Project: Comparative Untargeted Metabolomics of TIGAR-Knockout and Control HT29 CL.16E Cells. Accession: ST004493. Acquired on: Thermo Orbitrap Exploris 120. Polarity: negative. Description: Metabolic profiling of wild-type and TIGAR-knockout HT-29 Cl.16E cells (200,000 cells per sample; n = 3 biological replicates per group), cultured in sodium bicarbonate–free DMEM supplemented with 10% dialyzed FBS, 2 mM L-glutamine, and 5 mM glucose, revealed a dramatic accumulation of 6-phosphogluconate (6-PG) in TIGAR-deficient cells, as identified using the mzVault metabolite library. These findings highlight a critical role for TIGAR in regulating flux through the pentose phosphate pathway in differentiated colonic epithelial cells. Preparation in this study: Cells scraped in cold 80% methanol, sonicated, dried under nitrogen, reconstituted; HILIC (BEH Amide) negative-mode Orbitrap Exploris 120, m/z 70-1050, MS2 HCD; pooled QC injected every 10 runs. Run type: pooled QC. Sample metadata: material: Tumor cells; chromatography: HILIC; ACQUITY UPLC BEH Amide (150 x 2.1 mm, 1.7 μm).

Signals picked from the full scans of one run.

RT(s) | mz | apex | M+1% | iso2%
456 | 644.7442 | 2.4e6 | 20 | -
456 | 383.8553 | 1.5e6 | - | -
456 | 795.7032 | 8.3e5 | - | -
456 | 815.7001 | 5.7e5 | - | -
456 | 596.7840 | 5.5e5 | - | -
456 | 803.6913 | 5.1e5 | - | -
456 | 418.8570 | 4.3e5 | - | -
457 | 962.6360 | 1.3e6 | 25 | 22
457 | 689.7386 | 9.4e5 | - | -
457 | 684.7366 | 8.7e5 | - | -
457 | 742.7216 | 8.6e5 | 43 | -
457 | 762.7177 | 7.6e5 | - | -
457 | 583.7748 | 7.4e5 | - | -
457 | 896.6651 | 5.3e5 | - | -
457 | 682.2542 | 4.2e5 | - | -
457 | 629.7723 | 8.4e5 | - | -
457 | 356.3738 | 5.1e5 | - | -
457 | 311.8811 | 4.9e5 | - | -
457 | 484.8291 | 4.9e5 | - | -
457 | 657.7522 | 4.8e5 | - | -
457 | 163.9631 | 3.9e5 | - | -
457 | 481.8293 | 1.6e6 | 15 | -
457 | 93.0206 | 8.4e5 | - | -
457 | 496.8266 | 4.7e5 | - | -
458 | 701.7487 | 1.8e6 | - | -
458 | 469.8238 | 7.0e5 | - | -
458 | 524.8043 | 5.9e5 | - | -
458 | 848.6865 | 4.9e5 | 59 | -
458 | 954.6503 | 4.7e5 | - | -
458 | 681.7520 | 1.8e6 | 36 | -
458 | 668.7628 | 1.7e6 | 19 | -
458 | 656.7534 | 1.0e6 | - | -
458 | 595.7845 | 9.4e5 | - | -
458 | 409.3558 | 7.4e5 | - | -
458 | 564.7942 | 7.1e5 | - | -
458 | 648.7665 | 1.8e6 | 31 | -
458 | 754.7302 | 1.2e6 | - | -
458 | 575.7883 | 9.4e5 | 26 | -
458 | 868.6828 | 6.5e5 | - | -
458 | 534.8150 | 5.7e5 | - | -
458 | 816.7019 | 5.2e5 | - | -
458 | 921.6642 | 4.3e5 | - | -
458 | 763.7155 | 4.1e5 | - | -
458 | 238.9290 | 4.0e5 | - | -
458 | 395.8655 | 4.0e5 | - | -
459 | 774.7263 | 1.2e6 | - | -
459 | 807.7127 | 9.4e5 | 54 | -
459 | 913.6771 | 6.1e5 | - | -
459 | 630.7708 | 5.8e5 | - | -
459 | 702.7482 | 5.4e5 | - | -
459 | 999.6468 | 4.5e5 | - | -
459 | 788.2191 | 4.0e5 | 125 | -
459 | 418.8573 | 3.9e5 | - | -
459 | 946.6626 | 2.3e6 | - | -
459 | 880.6915 | 1.1e6 | - | -
459 | 860.6962 | 9.0e5 | 46 | -
459 | 563.8000 | 5.1e5 | - | -
459 | 78.9669 | 4.1e5 | - | -
459 | 461.8365 | 1.0e6 | - | -
459 | 986.6551 | 7.2e5 | - | -
459 | 735.7365 | 6.4e5 | - | -
459 | 818.7119 | 4.7e5 | - | -
459 | 135.0424 | 4.1e5 | - | -
460 | 893.6807 | 7.4e5 | - | -
460 | 706.2596 | 5.7e5 | - | -
460 | 521.8221 | 8.3e5 | - | -
460 | 376.3701 | 5.0e5 | - | -
460 | 198.9365 | 4.2e5 | - | -
460 | 768.7335 | 4.0e5 | - | -
460 | 729.4099 | 4.0e5 | - | -
461 | 787.7164 | 9.6e5 | - | -
461 | 342.8823 | 8.4e5 | - | -
461 | 870.6963 | 5.5e5 | - | -
461 | 906.0160 | 5.2e5 | - | -
461 | 1030.6443 | 4.9e5 | - | -
461 | 356.8722 | 4.8e5 | - | -
461 | 948.6687 | 4.7e5 | - | -
461 | 708.7556 | 4.7e5 | - | -
461 | 224.9158 | 7.3e5 | - | -
461 | 89.0428 | 6.5e5 | - | -
461 | 702.0952 | 6.1e5 | - | -
461 | 776.7226 | 5.0e5 | - | -
461 | 587.7968 | 2.0e6 | - | -
461 | 885.6927 | 1.6e6 | - | -
461 | 376.8658 | 9.0e5 | - | -
461 | 924.6786 | 6.8e5 | - | -
461 | 755.7297 | 4.9e5 | - | -
461 | 848.7032 | 4.6e5 | - | -
461 | 884.0278 | 4.4e5 | - | -
462 | 620.7832 | 3.3e6 | 22 | -
462 | 833.7152 | 5.5e5 | - | -
462 | 800.0537 | 4.8e5 | - | -
462 | 954.6684 | 4.2e5 | - | -
462 | 726.7469 | 3.5e6 | 22 | -
462 | 779.2373 | 4.8e5 | - | -
462 | 874.7016 | 4.4e5 | - | -
462 | 304.9009 | 7.7e5 | - | -
462 | 947.6692 | 5.3e5 | - | -
462 | 830.7203 | 4.1e5 | - | -
463 | 567.8015 | 1.7e6 | - | -
463 | 641.2815 | 7.7e5 | - | -
463 | 230.9276 | 7.3e5 | - | -
463 | 835.3753 | 6.6e5 | - | -
463 | 833.2140 | 5.8e5 | - | -
463 | 886.1957 | 4.6e5 | - | -
463 | 939.6801 | 4.4e5 | - | -
463 | 264.9083 | 4.3e5 | - | -
463 | 992.1607 | 4.1e5 | - | -
463 | 779.7287 | 2.5e6 | - | -
463 | 670.7564 | 7.4e5 | - | -
463 | 971.1728 | 4.5e5 | - | -
463 | 694.2635 | 8.0e5 | - | -
463 | 812.2243 | 6.3e5 | - | -
463 | 800.2280 | 5.8e5 | 156 | -
463 | 726.2555 | 5.1e5 | - | -
463 | 466.8584 | 4.4e5 | - | -
463 | 820.7186 | 4.1e5 | 79 | -
464 | 693.7613 | 3.3e6 | 41 | -
464 | 905.6901 | 1.5e6 | - | -
464 | 914.6912 | 8.6e5 | - | -
464 | 91.6368 | 7.3e5 | - | -
464 | 799.7256 | 2.3e6 | 40 | -
464 | 1011.6536 | 7.9e5 | - | -
464 | 860.3808 | 5.7e5 | - | -
464 | 813.3847 | 4.7e5 | - | -
464 | 147.9628 | 6.0e5 | - | -
464 | 832.2198 | 5.6e5 | - | -
464 | 759.2435 | 5.5e5 | - | -
464 | 773.0727 | 4.9e5 | - | -
465 | 80.0117 | 2.2e6 | - | -
465 | 759.4071 | 1.1e6 | - | -
465 | 747.2463 | 8.4e5 | - | -
465 | 780.7346 | 7.9e5 | - | -
465 | 164.9642 | 6.4e5 | - | -
465 | 795.3969 | 5.6e5 | - | -
465 | 239.0597 | 5.5e5 | - | -
465 | 853.2095 | 4.8e5 | 116 | -
465 | 568.8045 | 4.3e5 | - | -
465 | 688.7641 | 1.2e6 | - | -
465 | 860.7061 | 5.9e5 | - | -
465 | 959.6724 | 5.5e5 | - | -
465 | 894.6973 | 4.3e5 | - | -
465 | 746.7442 | 3.1e6 | - | -
465 | 936.0141 | 6.9e5 | - | -
465 | 621.2852 | 6.8e5 | - | -
465 | 988.6500 | 4.4e5 | - | -
465 | 926.6834 | 3.9e5 | - | -
466 | 396.8607 | 8.6e5 | - | -
466 | 144.9754 | 1.3e6 | - | -
466 | 808.0592 | 1.2e6 | - | -
466 | 929.7042 | 7.2e5 | - | -
466 | 588.8341 | 5.8e5 | - | -
466 | 714.7542 | 5.7e5 | - | -
466 | 879.3682 | 4.9e5 | - | -
467 | 949.3456 | 7.3e5 | - | -
467 | 207.9532 | 5.0e5 | - | -
467 | 959.1733 | 4.6e5 | - | -
467 | 198.9365 | 4.1e5 | - | -
467 | 936.6854 | 4.8e5 | - | -
467 | 878.7067 | 2.1e6 | - | -
467 | 294.9211 | 4.3e5 | - | -
467 | 361.9066 | 7.4e5 | - | -
467 | 466.8583 | 4.8e5 | - | -
468 | 633.2943 | 2.3e6 | - | -
468 | 449.8432 | 8.3e5 | - | -
468 | 830.7245 | 6.7e5 | - | -
468 | 454.3511 | 5.9e5 | - | -
468 | 939.6831 | 5.5e5 | - | -
468 | 843.7152 | 5.5e5 | - | -
468 | 998.6732 | 4.8e5 | - | -
468 | 174.9656 | 4.5e5 | - | -
468 | 348.3868 | 2.8e6 | 47 | -
468 | 852.7088 | 1.9e6 | - | -
468 | 96.9883 | 1.2e6 | - | -
468 | 788.7351 | 5.1e5 | - | -
468 | 323.8828 | 4.3e5 | - | -
468 | 767.7448 | 1.4e6 | - | -
468 | 759.7564 | 1.0e6 | - | -
468 | 780.2318 | 9.1e5 | - | -
468 | 896.0367 | 8.2e5 | - | -
468 | 489.8529 | 7.8e5 | - | -
468 | 773.4031 | 6.7e5 | - | -
468 | 919.6933 | 6.4e5 | - | -
468 | 588.7947 | 6.4e5 | - | -
468 | 944.3562 | 6.2e5 | - | -
469 | 184.9677 | 1.7e6 | - | -
469 | 387.8776 | 8.9e5 | - | -
469 | 661.7729 | 6.7e5 | - | -
469 | 171.9604 | 6.2e5 | - | -
469 | 874.0455 | 6.1e5 | - | -
469 | 845.3911 | 6.0e5 | - | -
469 | 972.6806 | 5.5e5 | - | -
469 | 909.7069 | 5.4e5 | - | -
469 | 795.0635 | 5.0e5 | - | -
469 | 230.9360 | 1.4e6 | - | -
469 | 376.9069 | 1.2e6 | - | -
469 | 310.9351 | 1.2e6 | - | -
469 | 84.9907 | 1.0e6 | - | -
469 | 370.8717 | 9.3e5 | - | -
469 | 436.8441 | 8.0e5 | - | -
469 | 476.8365 | 5.9e5 | - | -
469 | 811.7341 | 5.8e5 | - | -
469 | 810.0704 | 5.7e5 | - | -
469 | 296.9083 | 5.6e5 | - | -
469 | 498.8842 | 3.9e5 | - | -
470 | 368.3831 | 2.7e6 | - | -
470 | 441.8636 | 2.2e6 | - | -
470 | 858.7175 | 1.0e6 | - | -
470 | 707.7662 | 1.0e6 | - | -
470 | 865.7170 | 8.0e5 | - | -
470 | 702.0948 | 6.7e5 | - | -
470 | 782.0752 | 6.2e5 | - | -
470 | 262.9193 | 5.4e5 | - | -
470 | 190.9436 | 5.2e5 | - | -
470 | 162.9637 | 4.8e5 | - | -
470 | 402.8852 | 3.0e6 | - | -
470 | 966.0105 | 1.9e6 | - | -
470 | 825.0594 | 1.2e6 | 86 | -
470 | 727.2499 | 7.5e5 | - | -
470 | 964.6829 | 7.2e5 | - | -
470 | 803.4025 | 6.9e5 | - | -
470 | 749.7597 | 5.4e5 | - | -
470 | 847.3867 | 5.4e5 | - | -
470 | 601.8014 | 5.1e5 | - | -
470 | 295.4053 | 4.8e5 | - | -
470 | 950.6847 | 3.4e6 | - | -
470 | 106.9863 | 2.8e6 | - | -
470 | 468.8551 | 2.5e6 | - | -
470 | 698.2721 | 1.8e6 | - | -
470 | 277.9247 | 1.5e6 | - | -
470 | 270.9424 | 1.2e6 | - | -
470 | 789.7373 | 1.0e6 | - | -
470 | 724.0841 | 9.1e5 | - | -
470 | 580.3118 | 8.9e5 | - | -
470 | 255.9428 | 8.7e5 | - | -
470 | 548.8283 | 8.1e5 | - | -
470 | 321.9146 | 7.7e5 | - | -
470 | 449.8604 | 6.9e5 | - | -
470 | 909.3668 | 5.7e5 | - | -
470 | 751.7558 | 5.5e5 | - | -
470 | 180.9914 | 5.4e5 | - | -
470 | 203.0741 | 5.4e5 | - | -
470 | 821.7206 | 4.9e5 | - | -
470 | 705.7711 | 4.8e5 | - | -
470 | 269.9583 | 4.1e5 | - | -
471 | 838.0560 | 2.9e6 | - | -
471 | 686.2763 | 2.7e6 | - | -
471 | 873.3779 | 2.1e6 | - | -
471 | 860.7136 | 1.6e6 | - | -
471 | 900.6917 | 1.2e6 | - | -
471 | 898.2049 | 1.2e6 | 74 | -
471 | 442.8645 | 1.2e6 | - | -
471 | 201.0710 | 1.1e6 | - | -
471 | 805.7374 | 1.0e6 | - | -
471 | 931.3587 | 8.0e5 | - | -
471 | 971.6808 | 7.7e5 | - | -
471 | 73.9759 | 6.9e5 | - | -
471 | 949.6793 | 6.3e5 | - | -
471 | 211.9529 | 6.1e5 | - | -
471 | 719.4290 | 5.9e5 | - | -
471 | 222.9267 | 5.2e5 | - | -
471 | 926.6850 | 5.0e5 | - | -
471 | 1004.6680 | 4.8e5 | - | -
471 | 887.7049 | 4.7e5 | - | -
471 | 706.7788 | 4.4e5 | - | -
471 | 860.0462 | 2.7e6 | - | -
471 | 931.6929 | 2.2e6 | 43 | -
471 | 134.9731 | 1.9e6 | - | -
471 | 772.2452 | 1.9e6 | 151 | -
471 | 507.8349 | 1.7e6 | - | -
471 | 914.0239 | 1.3e6 | - | -
471 | 641.7778 | 1.2e6 | - | -
471 | 246.9424 | 1.1e6 | - | -
471 | 295.9069 | 1.1e6 | - | -
471 | 434.8550 | 1.0e6 | - | -
471 | 931.0238 | 1.0e6 | - | -
471 | 732.7607 | 8.6e5 | - | -
471 | 911.7014 | 7.6e5 | - | -
471 | 838.7231 | 7.5e5 | - | -
471 | 159.0095 | 7.3e5 | - | -
471 | 70.3108 | 7.1e5 | - | -
471 | 429.8796 | 6.5e5 | - | -
471 | 82.0847 | 6.0e5 | - | -
471 | 103.4108 | 5.6e5 | - | -
471 | 940.6880 | 4.6e5 | - | -
471 | 788.7383 | 4.5e5 | - | -
471 | 735.7477 | 4.5e5 | - | -
471 | 785.2479 | 4.2e5 | - | -
471 | 700.2738 | 3.9e5 | - | -
471 | 401.3691 | 3.2e6 | - | -
471 | 335.8996 | 3.0e6 | - | -
471 | 574.8197 | 1.4e6 | - | -
471 | 560.3158 | 1.4e6 | 91 | -
471 | 402.8709 | 1.3e6 | - | -
471 | 931.1912 | 1.2e6 | - | -
471 | 895.7022 | 1.0e6 | - | -
471 | 482.8708 | 8.7e5 | - | -
471 | 877.2147 | 8.0e5 | - | -
471 | 813.7313 | 7.7e5 | - | -
471 | 188.9350 | 7.1e5 | - | -
471 | 163.9635 | 6.9e5 | - | -
471 | 966.3454 | 5.8e5 | - | -
471 | 804.7387 | 5.7e5 | - | -
471 | 844.0466 | 5.6e5 | - | -
471 | 904.1981 | 4.3e5 | - | -
471 | 85.7498 | 4.0e5 | - | -
472 | 719.7650 | 3.1e6 | - | -
472 | 895.3675 | 2.7e6 | - | -
472 | 646.7879 | 1.7e6 | - | -
472 | 699.7724 | 1.5e6 | - | -
472 | 547.8280 | 1.3e6 | - | -
472 | 416.8985 | 1.2e6 | - | -
472 | 794.7280 | 1.1e6 | - | -
472 | 866.7156 | 9.7e5 | - | -
472 | 396.8935 | 8.4e5 | - | -
472 | 1037.1547 | 8.1e5 | 157 | -
472 | 917.6995 | 6.5e5 | - | -
472 | 555.8060 | 6.4e5 | - | -
472 | 404.8717 | 6.1e5 | - | -
472 | 782.0742 | 6.0e5 | - | -
472 | 1002.0010 | 5.3e5 | - | -
472 | 256.9267 | 3.2e6 | - | -
472 | 453.8496 | 2.9e6 | - | -
472 | 229.9353 | 2.2e6 | - | -
472 | 792.2410 | 1.9e6 | - | -
472 | 696.7701 | 1.8e6 | - | -
472 | 166.9574 | 1.7e6 | - | -
472 | 384.8752 | 1.5e6 | - | -
472 | 845.7240 | 1.2e6 | - | -
472 | 984.1724 | 1.1e6 | - | -
472 | 732.4261 | 1.1e6 | - | -
472 | 951.1874 | 1.0e6 | 83 | -
472 | 790.0726 | 1.0e6 | - | -
472 | 270.9285 | 9.5e5 | - | -
472 | 1004.1688 | 7.8e5 | - | -
472 | 608.7901 | 7.3e5 | - | -
472 | 586.8171 | 6.9e5 | - | -
472 | 150.9625 | 6.7e5 | - | -
472 | 168.9730 | 4.8e5 | - | -
472 | 944.0200 | 1.6e6 | - | -
472 | 979.3411 | 1.5e6 | - | -
472 | 760.7504 | 1.4e6 | - | -
472 | 878.2083 | 1.2e6 | - | -
472 | 145.9835 | 1.2e6 | - | -
472 | 684.1082 | 8.3e5 | - | -
472 | 354.8918 | 7.3e5 | - | -
472 | 901.3660 | 7.1e5 | - | -
472 | 768.0807 | 6.8e5 | - | -
472 | 648.1175 | 6.7e5 | - | -
472 | 888.0386 | 6.5e5 | - | -
472 | 697.1044 | 6.0e5 | - | -
472 | 335.3979 | 5.3e5 | - | -
472 | 822.7219 | 4.9e5 | - | -
472 | 361.8941 | 4.6e5 | - | -
472 | 947.6772 | 4.4e5 | - | -
472 | 992.6662 | 4.1e5 | - | -
473 | 683.4392 | 3.0e6 | - | -
473 | 767.4130 | 2.9e6 | - | -
473 | 1003.6673 | 2.6e6 | - | -
473 | 613.2981 | 2.4e6 | - | -
473 | 526.8284 | 2.0e6 | - | -
473 | 686.7769 | 1.6e6 | - | -
473 | 958.6734 | 1.5e6 | - | -
473 | 843.3809 | 1.5e6 | - | -
473 | 803.0688 | 1.4e6 | - | -
473 | 838.3906 | 1.2e6 | - | -
473 | 719.0958 | 8.1e5 | - | -
473 | 230.9475 | 8.0e5 | - | -
473 | 786.7447 | 6.9e5 | - | -
473 | 979.6738 | 6.9e5 | - | -
473 | 983.1791 | 6.6e5 | - | -
473 | 360.8940 | 6.4e5 | - | -
473 | 272.9217 | 5.7e5 | - | -
473 | 1001.6649 | 5.5e5 | - | -
473 | 800.2282 | 5.4e5 | - | -
473 | 484.8500 | 5.1e5 | - | -
473 | 830.3829 | 4.9e5 | - | -
473 | 820.7191 | 4.4e5 | - | -
473 | 894.7010 | 4.2e5 | - | -
473 | 331.8936 | 4.0e5 | - | -
473 | 719.2628 | 2.8e6 | 21 | -
473 | 732.0915 | 2.8e6 | - | -
473 | 190.9550 | 2.6e6 | - | -
473 | 666.2802 | 2.5e6 | 18 | -
473 | 202.9526 | 2.2e6 | - | -
473 | 825.2271 | 1.8e6 | 28 | -
473 | 336.9005 | 1.7e6 | - | -
473 | 752.7540 | 1.6e6 | - | -
473 | 156.9551 | 1.6e6 | - | -
473 | 692.7816 | 1.4e6 | - | -
473 | 508.8482 | 1.4e6 | - | -
473 | 860.3809 | 1.4e6 | - | -
473 | 91.6369 | 1.2e6 | - | -
473 | 873.7096 | 1.1e6 | - | -
473 | 540.8197 | 1.1e6 | - | -
473 | 79.8629 | 1.1e6 | - | -
473 | 747.7421 | 1.0e6 | - | -
473 | 1001.3313 | 9.1e5 | - | -
473 | 237.9322 | 8.8e5 | - | -
473 | 866.0429 | 7.9e5 | - | -
